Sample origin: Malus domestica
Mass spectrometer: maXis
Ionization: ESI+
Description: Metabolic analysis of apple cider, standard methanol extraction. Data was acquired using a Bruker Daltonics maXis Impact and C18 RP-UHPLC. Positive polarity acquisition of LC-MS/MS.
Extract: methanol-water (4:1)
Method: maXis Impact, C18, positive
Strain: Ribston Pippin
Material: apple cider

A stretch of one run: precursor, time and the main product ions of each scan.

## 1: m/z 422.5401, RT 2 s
131.003 (74%) | 149.013 (100%) | 167.023 (35%) | 377.020 (17%)

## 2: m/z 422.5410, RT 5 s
131.001 (46%) | 149.013 (100%) | 167.024 (46%) | 297.490 (20%) | 306.495 (17%) | 318.510 (16%)

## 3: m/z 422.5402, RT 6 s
98.975 (28%) | 131.002 (77%) | 149.013 (100%) | 167.021 (27%)

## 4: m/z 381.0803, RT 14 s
155.029 (19%) | 156.038 (36%) | 171.043 (17%) | 191.040 (17%) | 192.048 (35%) | 200.046 (56%) | 201.053 (100%) | 202.061 (94%) | 203.054 (51%) | 381.081 (81%)

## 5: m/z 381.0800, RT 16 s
150.039 (11%) | 156.037 (17%) | 191.039 (15%) | 192.048 (17%) | 200.047 (45%) | 201.053 (85%) | 202.062 (55%) | 203.054 (61%) | 205.069 (17%) | 381.081 (100%)

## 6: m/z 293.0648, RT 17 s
120.026 (25%) | 129.032 (48%) | 138.037 (42%) | 150.038 (35%) | 156.036 (56%) | 158.997 (21%) | 171.041 (22%) | 201.053 (43%) | 202.061 (100%) | 239.045 (31%)

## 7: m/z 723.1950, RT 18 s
281.073 (1%) | 362.099 (2%) | 381.080 (100%) | 382.084 (14%) | 383.087 (13%) | 384.093 (1%)

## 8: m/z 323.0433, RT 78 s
116.964 (8%) | 134.975 (8%) | 148.990 (22%) | 163.040 (32%) | 164.986 (100%) | 177.021 (9%) | 205.019 (16%) | 206.998 (14%) | 231.030 (8%) | 261.043 (13%)

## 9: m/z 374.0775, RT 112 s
117.034 (2%) | 135.044 (14%) | 145.029 (10%) | 163.040 (100%) | 164.043 (8%) | 185.018 (2%) | 197.044 (2%) | 249.029 (2%) | 255.020 (3%) | 273.029 (5%)

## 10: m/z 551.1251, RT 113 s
135.044 (5%) | 145.029 (6%) | 163.040 (100%) | 164.043 (13%) | 249.029 (3%) | 273.030 (6%) | 393.051 (3%) | 405.072 (5%) | 411.062 (12%) | 429.071 (16%)

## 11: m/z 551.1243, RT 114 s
135.044 (6%) | 145.029 (5%) | 163.040 (100%) | 164.044 (10%) | 249.032 (4%) | 273.029 (7%) | 393.055 (4%) | 405.069 (4%) | 411.062 (10%) | 429.072 (15%)

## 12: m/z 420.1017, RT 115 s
117.033 (5%) | 135.044 (13%) | 145.030 (7%) | 163.040 (100%) | 164.044 (10%) | 231.018 (6%) | 249.030 (4%) | 255.020 (5%) | 273.029 (10%) | 411.065 (9%)

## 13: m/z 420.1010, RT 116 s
135.046 (16%) | 145.029 (9%) | 163.040 (100%) | 164.043 (12%) | 231.020 (4%) | 249.030 (5%) | 255.018 (5%) | 267.039 (4%) | 273.029 (14%) | 411.062 (8%)

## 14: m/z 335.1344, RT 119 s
131.001 (11%) | 135.045 (12%) | 145.030 (9%) | 149.013 (19%) | 163.041 (100%) | 164.043 (6%) | 167.023 (9%) | 237.028 (7%) | 245.035 (7%) | 323.065 (6%)

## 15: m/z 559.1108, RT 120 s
135.047 (5%) | 145.028 (7%) | 163.040 (100%) | 164.043 (10%) | 203.054 (7%) | 205.070 (7%) | 377.086 (71%) | 378.090 (13%) | 378.991 (4%) | 409.023 (17%)

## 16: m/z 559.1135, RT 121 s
135.042 (5%) | 145.029 (6%) | 163.040 (100%) | 164.042 (13%) | 203.051 (6%) | 205.068 (5%) | 377.086 (54%) | 378.089 (11%) | 378.989 (5%) | 409.023 (13%)

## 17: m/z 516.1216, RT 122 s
145.030 (7%) | 163.040 (100%) | 164.041 (7%) | 231.022 (6%) | 249.032 (5%) | 273.033 (9%) | 393.060 (9%) | 399.059 (5%) | 411.062 (15%) | 429.072 (13%)

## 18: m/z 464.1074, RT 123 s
135.046 (16%) | 145.027 (9%) | 163.040 (100%) | 164.044 (8%) | 165.051 (4%) | 273.027 (10%) | 341.049 (6%) | 405.071 (5%) | 411.060 (13%) | 429.072 (13%)

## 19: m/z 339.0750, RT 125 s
117.034 (13%) | 135.045 (15%) | 145.030 (14%) | 149.013 (9%) | 163.041 (100%) | 167.024 (12%) | 169.017 (7%) | 219.020 (15%) | 237.030 (19%) | 273.030 (18%)

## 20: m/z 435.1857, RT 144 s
123.043 (5%) | 147.045 (17%) | 151.040 (6%) | 207.065 (3%) | 253.087 (4%) | 303.086 (8%) | 389.178 (3%) | 433.168 (3%) | 435.183 (100%)

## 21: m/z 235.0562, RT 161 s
91.054 (20%) | 119.050 (51%) | 124.992 (17%) | 131.002 (16%) | 143.003 (15%) | 147.045 (100%) | 148.048 (9%) | 149.013 (25%) | 161.012 (11%) | 167.024 (9%)

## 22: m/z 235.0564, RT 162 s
91.055 (20%) | 98.976 (10%) | 119.049 (50%) | 124.992 (10%) | 131.003 (14%) | 143.003 (13%) | 147.045 (100%) | 149.011 (18%) | 161.013 (12%) | 167.024 (16%)

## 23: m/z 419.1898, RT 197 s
192.085 (2%) | 227.090 (2%) | 236.090 (2%) | 237.030 (2%) | 287.150 (3%) | 291.041 (2%) | 321.122 (10%) | 365.149 (4%) | 417.286 (3%) | 419.190 (100%)

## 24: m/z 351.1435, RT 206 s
107.049 (60%) | 175.034 (17%) | 238.050 (17%) | 243.021 (21%) | 261.029 (15%) | 313.038 (25%) | 331.051 (91%) | 332.055 (27%) | 349.060 (100%) | 351.142 (18%)

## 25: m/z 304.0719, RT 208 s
98.976 (20%) | 107.050 (100%) | 153.018 (31%) | 206.998 (25%) | 225.008 (44%) | 229.053 (42%) | 243.020 (78%) | 257.042 (25%) | 261.027 (31%) | 285.042 (22%)

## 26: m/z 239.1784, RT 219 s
111.057 (27%) | 120.063 (40%) | 157.055 (30%) | 175.066 (59%) | 189.080 (28%) | 193.076 (83%) | 203.097 (72%) | 207.091 (39%) | 219.091 (28%) | 221.107 (100%)

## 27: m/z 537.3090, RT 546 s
184.891 (8%) | 203.056 (19%) | 281.304 (5%) | 282.283 (6%) | 365.106 (7%) | 537.312 (100%)

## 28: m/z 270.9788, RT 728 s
132.987 (23%) | 135.004 (100%) | 148.088 (11%) | 158.194 (10%) | 162.103 (5%) | 189.115 (5%) | 190.988 (5%) | 205.067 (5%) | 230.141 (28%) | 231.127 (6%)

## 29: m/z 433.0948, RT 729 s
90.977 (77%) | 158.965 (100%) | 184.889 (12%) | 185.044 (13%) | 185.886 (4%) | 203.053 (22%) | 226.952 (46%) | 311.298 (6%) | 365.104 (41%) | 366.110 (4%)

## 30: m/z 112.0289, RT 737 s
56.967 (54%) | 57.935 (68%) | 72.937 (65%) | 90.948 (100%) | 93.020 (42%) | 97.010 (69%) | 99.947 (100%) | 101.949 (29%) | 106.015 (46%) | 107.009 (36%)

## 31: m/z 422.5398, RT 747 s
98.977 (17%) | 131.002 (79%) | 149.013 (100%) | 167.025 (56%) | 203.918 (13%) | 215.904 (16%) | 247.907 (29%) | 264.920 (12%) | 331.957 (13%) | 351.960 (14%)

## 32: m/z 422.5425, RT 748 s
98.976 (14%) | 112.992 (27%) | 131.002 (86%) | 149.013 (100%) | 167.025 (54%) | 217.900 (11%) | 241.003 (11%) | 247.909 (15%) | 298.007 (12%) | 413.980 (13%)
